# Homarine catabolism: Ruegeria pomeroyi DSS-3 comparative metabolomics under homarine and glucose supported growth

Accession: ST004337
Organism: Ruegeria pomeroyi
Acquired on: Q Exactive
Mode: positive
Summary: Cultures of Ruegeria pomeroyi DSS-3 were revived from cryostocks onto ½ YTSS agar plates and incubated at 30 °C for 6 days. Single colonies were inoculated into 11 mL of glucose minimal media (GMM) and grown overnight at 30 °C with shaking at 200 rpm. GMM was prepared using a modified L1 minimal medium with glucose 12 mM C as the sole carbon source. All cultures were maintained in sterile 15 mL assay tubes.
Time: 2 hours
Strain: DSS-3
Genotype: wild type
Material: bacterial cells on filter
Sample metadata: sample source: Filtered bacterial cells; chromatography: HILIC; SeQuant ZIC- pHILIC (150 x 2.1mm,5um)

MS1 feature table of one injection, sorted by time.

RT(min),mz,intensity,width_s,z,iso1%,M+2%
8.35,246.1341,3.0e4,5,-,-,-
8.35,155.0817,2.9e4,8,-,-,-
8.35,147.0767,2.8e4,6,-,-,-
8.35,161.0925,2.8e4,8,-,-,-
8.35,105.0678,2.5e4,15,-,-,-
8.35,198.1237,2.4e4,34,-,-,-
8.35,153.1024,1.9e4,12,-,-,-
8.35,228.1234,1.9e4,15,-,-,-
8.35,153.0660,1.7e4,20,-,-,-
8.37,180.0445,3.2e4,37,-,-,-
8.37,182.0482,3.1e4,20,-,-,-
8.37,397.2699,2.7e4,21,-,-,-
8.37,474.8937,2.7e4,23,-,-,-
8.37,106.0753,2.4e4,32,-,-,-
8.37,188.0320,2.0e4,40,-,-,-
8.37,62.9825,2.0e4,23,-,-,-
8.38,316.1885,3.9e4,25,-,-,-
8.40,469.9384,2.7e4,20,-,-,-
8.40,164.0670,2.3e4,35,-,-,-
8.40,316.2847,2.0e4,28,-,-,-
8.40,537.1659,1.6e4,11,-,-,-
8.41,478.8651,1.6e4,23,-,-,-
8.43,358.1221,2.3e4,33,-,-,-
8.43,552.8711,1.9e4,18,-,-,-
8.43,216.0667,1.7e4,36,-,-,-
8.43,547.9151,1.5e4,9,-,-,-
8.45,400.8877,3.6e4,30,-,-,-
8.45,138.9690,3.5e4,60,-,-,-
8.45,359.1034,2.3e4,20,-,-,-
8.46,159.0765,4.5e4,19,-,-,-
8.46,352.2596,1.7e4,46,-,-,-
8.46,211.1077,1.6e4,12,-,-,-
8.48,80.9485,1.1e5,33,-,-,-
8.49,182.0674,6.4e4,15,-,-,-
8.49,311.2331,1.6e4,44,-,-,-
8.51,244.0930,1.9e5,18,1,17,-
8.51,292.0357,7.1e4,20,-,-,-
8.51,193.0950,3.5e4,23,-,-,-
8.53,112.0873,1.8e5,4,-,-,-
8.53,154.0975,4.6e4,5,-,-,-
